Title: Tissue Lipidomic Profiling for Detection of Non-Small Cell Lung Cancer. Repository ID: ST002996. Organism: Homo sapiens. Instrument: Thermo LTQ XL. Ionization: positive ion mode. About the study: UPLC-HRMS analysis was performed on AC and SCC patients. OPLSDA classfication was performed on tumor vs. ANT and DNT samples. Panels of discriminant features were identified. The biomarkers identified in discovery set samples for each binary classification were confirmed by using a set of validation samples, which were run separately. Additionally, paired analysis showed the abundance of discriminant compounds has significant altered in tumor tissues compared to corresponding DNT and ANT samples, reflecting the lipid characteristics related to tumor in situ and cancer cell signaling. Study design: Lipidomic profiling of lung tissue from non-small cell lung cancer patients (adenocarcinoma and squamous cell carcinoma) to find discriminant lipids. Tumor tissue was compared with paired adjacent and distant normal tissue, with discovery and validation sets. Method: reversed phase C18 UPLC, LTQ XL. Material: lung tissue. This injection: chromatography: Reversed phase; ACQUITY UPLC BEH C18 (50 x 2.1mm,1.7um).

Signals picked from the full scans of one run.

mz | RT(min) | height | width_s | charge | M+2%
558.443 | 2.05 | 7.8e5 | 12 | 1 | 9
118.087 | 2.05 | 7.5e4 | 23 | 1 | -
102.128 | 2.10 | 2.4e5 | 5 | 1 | -
456.410 | 2.10 | 1.7e5 | 9 | 1 | 1
482.425 | 2.10 | 7.3e4 | 8 | 1 | -
132.103 | 2.14 | 8.0e4 | 20 | - | -
311.016 | 2.14 | 6.8e4 | 27 | 1 | -
102.128 | 2.16 | 2.4e5 | 5 | 1 | -
184.075 | 2.16 | 1.6e5 | 28 | 1 | -
237.094 | 2.16 | 1.4e5 | 28 | 1 | -
177.036 | 2.16 | 1.1e5 | 14 | 1 | -
102.128 | 2.21 | 2.3e5 | 11 | - | -
565.573 | 2.21 | 2.0e5 | 7 | 1 | 4
716.410 | 2.21 | 1.0e5 | 5 | 1 | 5
121.123 | 2.21 | 6.6e4 | 24 | 1 | -
567.590 | 2.28 | 1.3e6 | 8 | 1 | 6
301.325 | 2.28 | 6.7e4 | 11 | 1 | -
284.298 | 2.30 | 1.3e6 | 11 | 1 | 1
593.607 | 2.32 | 2.0e6 | 12 | 1 | 9
332.297 | 2.32 | 2.9e5 | 7 | 1 | -
310.315 | 2.34 | 2.8e6 | 11 | 1 | 2
619.622 | 2.37 | 2.6e6 | 20 | 1 | 10
456.447 | 2.39 | 2.1e5 | 8 | 1 | -
327.341 | 2.39 | 1.9e5 | 22 | 1 | 1
391.289 | 2.43 | 2.4e5 | 31 | 1 | 1
102.128 | 2.48 | 1.6e5 | 8 | - | -
132.103 | 2.48 | 6.7e4 | 9 | - | -
336.330 | 2.50 | 1.1e5 | 9 | 1 | 1
645.637 | 2.50 | 1.1e5 | 7 | 1 | -
102.128 | 2.59 | 2.3e5 | 9 | - | -
102.128 | 2.68 | 2.5e5 | 7 | - | -
184.075 | 2.68 | 1.4e5 | 12 | - | -
177.035 | 2.68 | 1.1e5 | 8 | 1 | -
121.123 | 2.68 | 6.8e4 | 8 | - | -
171.151 | 2.77 | 6.8e4 | 27 | - | -
118.087 | 2.84 | 7.4e4 | 5 | - | -
431.183 | 2.86 | 2.9e5 | 8 | 1 | 1
132.103 | 2.88 | 7.7e4 | 38 | - | -
171.151 | 2.88 | 6.8e4 | 5 | - | -
177.035 | 2.91 | 1.3e5 | 15 | - | -
102.128 | 2.93 | 3.0e5 | 20 | - | -
184.075 | 2.93 | 1.6e5 | 32 | - | -
118.087 | 2.95 | 7.9e4 | 28 | - | -
102.128 | 3.02 | 2.9e5 | 7 | - | -
102.128 | 3.06 | 3.0e5 | 12 | - | -
934.652 | 3.11 | 3.9e5 | 9 | 1 | 13
121.123 | 3.18 | 7.6e4 | 9 | - | -
177.035 | 3.20 | 1.2e5 | 20 | - | -
102.128 | 3.22 | 2.9e5 | 5 | - | -
702.221 | 3.22 | 7.9e4 | 8 | 1 | 19
171.151 | 3.22 | 7.0e4 | 8 | - | -
102.128 | 3.27 | 3.0e5 | 9 | - | -
184.075 | 3.29 | 1.5e5 | 18 | - | -
102.128 | 3.31 | 3.0e5 | 7 | - | -
132.103 | 3.31 | 7.4e4 | 28 | - | -
102.128 | 3.38 | 3.1e5 | 14 | - | -
488.398 | 3.38 | 7.0e4 | 9 | 1 | 2
171.151 | 3.40 | 7.0e4 | 7 | 1 | -
121.123 | 3.45 | 8.0e4 | 21 | - | -
419.320 | 3.47 | 1.2e5 | 20 | 1 | 1
484.477 | 3.49 | 3.2e5 | 14 | 1 | 2
675.685 | 3.62 | 2.6e6 | 13 | 1 | 12
338.346 | 3.62 | 2.0e6 | 12 | 1 | 2
649.670 | 3.62 | 1.2e6 | 16 | 1 | 10
312.330 | 3.62 | 3.1e5 | 14 | 1 | 1
623.653 | 3.62 | 1.9e5 | 12 | 1 | 3
355.372 | 3.62 | 1.3e5 | 16 | 1 | -
102.128 | 3.66 | 2.3e5 | 11 | - | -
184.075 | 3.80 | 1.1e5 | 49 | - | -
102.128 | 3.84 | 3.0e5 | 27 | - | -
177.035 | 3.84 | 1.2e5 | 19 | - | -
132.103 | 3.84 | 6.6e4 | 49 | - | -
118.087 | 3.89 | 6.8e4 | 52 | - | -
642.443 | 3.93 | 5.0e5 | 11 | 1 | 4
102.128 | 3.93 | 2.9e5 | 11 | - | -
121.123 | 3.93 | 8.9e4 | 19 | - | -
536.508 | 3.93 | 6.9e4 | 27 | 1 | 2
488.399 | 4.02 | 3.8e5 | 11 | 1 | 1
102.128 | 4.07 | 3.0e5 | 14 | - | -
121.123 | 4.07 | 9.2e4 | 11 | - | -
171.151 | 4.12 | 7.0e4 | 30 | - | -
177.035 | 4.21 | 1.2e5 | 8 | - | -
612.169 | 4.21 | 1.0e5 | 11 | 1 | 13
102.128 | 4.25 | 3.2e5 | 22 | 1 | -
171.151 | 4.25 | 6.8e4 | 16 | - | -
177.035 | 4.30 | 1.2e5 | 33 | - | -
121.123 | 4.30 | 1.0e5 | 19 | - | -
650.482 | 4.34 | 1.1e5 | 11 | 1 | 3
121.123 | 4.39 | 1.0e5 | 19 | - | -
836.553 | 4.48 | 9.3e4 | 14 | 1 | 5
670.475 | 4.57 | 5.9e5 | 11 | 1 | 6
102.128 | 4.57 | 3.2e5 | 14 | - | -
538.487 | 4.61 | 7.0e4 | 14 | 1 | -
556.535 | 4.66 | 2.6e5 | 14 | 1 | 2
512.472 | 4.66 | 2.2e5 | 11 | 1 | 2
429.377 | 4.66 | 1.1e5 | 11 | 1 | -
448.395 | 4.66 | 6.5e4 | 11 | 1 | -
102.128 | 4.70 | 3.1e5 | 11 | - | -
384.351 | 4.70 | 3.1e5 | 198 | - | -
279.162 | 4.70 | 1.2e5 | 194 | - | -
